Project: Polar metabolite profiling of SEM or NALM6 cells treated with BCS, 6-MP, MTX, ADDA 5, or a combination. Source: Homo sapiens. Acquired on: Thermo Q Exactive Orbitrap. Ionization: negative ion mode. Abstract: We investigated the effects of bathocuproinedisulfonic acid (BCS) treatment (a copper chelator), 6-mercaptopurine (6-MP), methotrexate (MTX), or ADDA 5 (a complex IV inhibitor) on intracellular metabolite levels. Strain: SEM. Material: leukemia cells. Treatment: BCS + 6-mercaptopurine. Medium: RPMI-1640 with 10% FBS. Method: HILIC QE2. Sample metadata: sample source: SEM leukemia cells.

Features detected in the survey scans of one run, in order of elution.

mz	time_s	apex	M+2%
136.042	5	1.6e6	-
154.016	5	4.0e5	-
152.037	5	3.5e5	-
122.026	5	3.3e5	-
168.014	5	2.2e5	-
166.016	5	2.0e5	-
137.026	5	1.9e5	-
153.021	5	1.7e5	-
91.030	6	7.1e5	-
245.039	6	7.0e5	4
92.025	6	4.2e5	-
163.064	6	3.9e5	-
130.042	6	3.9e5	-
123.058	6	3.5e5	-
82.030	6	2.7e5	-
82.041	6	2.5e5	-
105.047	6	2.3e5	-
83.025	8	1.2e6	-
124.053	8	4.3e5	-
122.037	8	3.7e5	-
125.037	8	2.3e5	-
107.026	8	2.0e5	-
116.027	8	1.7e5	-
90.010	11	2.7e5	-
134.896	31	2.8e5	-
80.965	35	1.7e6	-
80.965	46	1.7e6	-
90.010	49	2.1e5	-
109.042	71	2.6e6	-
107.037	71	1.4e6	-
122.038	71	1.1e6	-
136.053	71	9.8e5	-
148.053	71	9.3e5	-
134.037	71	8.5e5	-
121.053	71	7.6e5	-
95.025	71	7.2e5	-
111.021	71	7.0e5	-
124.053	71	7.0e5	-
98.025	71	6.5e5	-
163.064	71	6.4e5	-
125.037	71	6.2e5	-
110.037	71	5.5e5	-
99.020	71	5.2e5	-
133.053	71	5.2e5	-
82.041	71	5.2e5	-
108.021	71	4.9e5	-
131.038	71	4.5e5	-
152.048	71	4.5e5	-
150.069	71	4.4e5	-
107.026	71	4.2e5	-
113.037	71	4.2e5	-
118.043	71	4.1e5	-
97.041	71	3.9e5	-
96.009	71	3.9e5	-
119.027	71	3.9e5	-
164.048	71	3.8e5	-
121.042	71	3.8e5	-
175.064	71	3.6e5	-
123.022	71	3.6e5	-
138.032	71	3.5e5	-
150.032	71	3.5e5	-
162.069	71	3.4e5	-
140.048	71	3.3e5	-
149.048	71	3.2e5	-
179.059	71	3.1e5	-
114.021	71	3.1e5	-
166.063	71	3.0e5	-
120.022	71	3.0e5	-
157.053	71	2.9e5	-
161.048	71	2.9e5	-
147.069	71	2.8e5	-
139.053	71	2.7e5	-
126.032	71	2.6e5	-
160.053	71	2.6e5	-
177.079	71	2.6e5	-
133.042	71	2.5e5	-
127.053	71	2.5e5	-
189.079	71	2.5e5	-
159.069	71	2.4e5	-
151.053	71	2.4e5	-
138.069	71	2.3e5	-
178.063	71	2.3e5	-
191.059	71	2.2e5	-
112.017	71	2.2e5	-
126.021	71	2.1e5	-
146.037	71	2.0e5	-
141.032	71	2.0e5	-
135.022	71	1.9e5	-
93.009	71	1.9e5	-
113.001	71	1.9e5	-
154.064	71	1.9e5	-
127.016	71	1.9e5	-
193.074	71	1.8e5	-
168.043	71	1.8e5	-
177.043	71	1.8e5	-
162.032	71	1.7e5	-
173.048	71	1.7e5	-
155.048	71	1.7e5	-
149.037	71	1.7e5	-
176.048	71	1.7e5	-
165.042	71	1.7e5	-
151.064	71	1.7e5	-
180.043	71	1.7e5	-
202.074	71	1.6e5	-
72.993	71	1.6e5	-
112.042	71	1.6e5	-
100.004	71	1.6e5	-
80.965	76	2.4e6	-
76.988	89	2.2e5	-
85.004	95	3.8e5	-
747.521	103	2.1e5	-
834.532	103	1.7e5	-
654.305	107	1.3e6	5
788.549	107	1.2e6	15
265.148	107	1.1e6	-
484.306	107	8.3e5	-
325.185	107	8.1e5	-
887.563	107	5.5e5	-
312.291	107	4.5e5	-
883.539	107	3.9e5	-
284.260	107	2.9e5	-
434.309	107	2.3e5	-
534.303	107	2.3e5	-
626.273	107	2.2e5	-
838.566	107	2.0e5	-
836.550	107	1.9e5	-
786.534	107	1.9e5	-
282.280	107	1.9e5	-
393.769	107	1.8e5	-
90.010	109	5.7e5	-
93.009	109	1.9e5	-
94.981	110	1.8e6	-
265.029	113	2.8e6	5
885.554	113	2.8e6	20
180.014	113	2.5e6	-
374.246	113	2.5e6	-
260.992	113	2.4e6	9
83.025	113	2.2e6	-
336.327	113	2.1e6	-
259.984	113	1.8e6	-
820.575	113	1.7e6	-
454.969	113	1.7e6	-
274.003	113	1.6e6	-
224.003	113	1.6e6	-
124.000	113	1.5e6	-
766.544	113	1.4e6	-
168.967	113	1.2e6	-
846.592	113	1.1e6	-
792.543	113	1.0e6	-
750.549	113	1.0e6	-
447.135	113	9.3e5	-
212.003	113	9.1e5	-
420.033	113	8.7e5	-
210.042	113	8.7e5	-
868.575	113	8.6e5	-
311.169	113	8.5e5	-
842.560	113	8.4e5	-
870.590	113	8.3e5	-
848.607	113	8.2e5	-
185.970	113	8.1e5	-
818.559	113	7.7e5	-
179.018	113	7.3e5	-
722.516	113	7.3e5	-
305.019	113	7.3e5	-
225.011	113	7.1e5	-
281.249	113	6.9e5	-
290.990	113	6.8e5	-
94.753	113	6.7e5	-
227.202	113	6.2e5	-
337.013	113	6.1e5	-
408.980	113	6.0e5	-
763.565	113	5.7e5	-
764.527	113	5.6e5	-
382.997	113	5.6e5	-
151.982	113	5.5e5	-
748.533	113	5.4e5	-
363.979	113	5.3e5	-
844.574	113	5.2e5	-
316.011	113	5.0e5	-
122.992	113	4.9e5	-
334.002	113	4.8e5	-
279.160	113	4.8e5	-
135.988	113	4.5e5	-
297.154	113	4.4e5	-
341.061	113	4.3e5	-
241.218	113	4.0e5	-
883.539	113	3.9e5	-
438.991	113	3.7e5	-
394.007	113	3.6e5	-
742.541	113	3.6e5	-
410.979	113	3.5e5	-
391.024	113	3.4e5	-
388.061	113	3.1e5	-
269.249	113	3.0e5	-
271.228	113	2.9e5	-
744.557	113	2.9e5	-
205.160	113	2.9e5	-
321.001	113	2.8e5	-
423.225	113	2.6e5	-
245.972	113	2.6e5	-
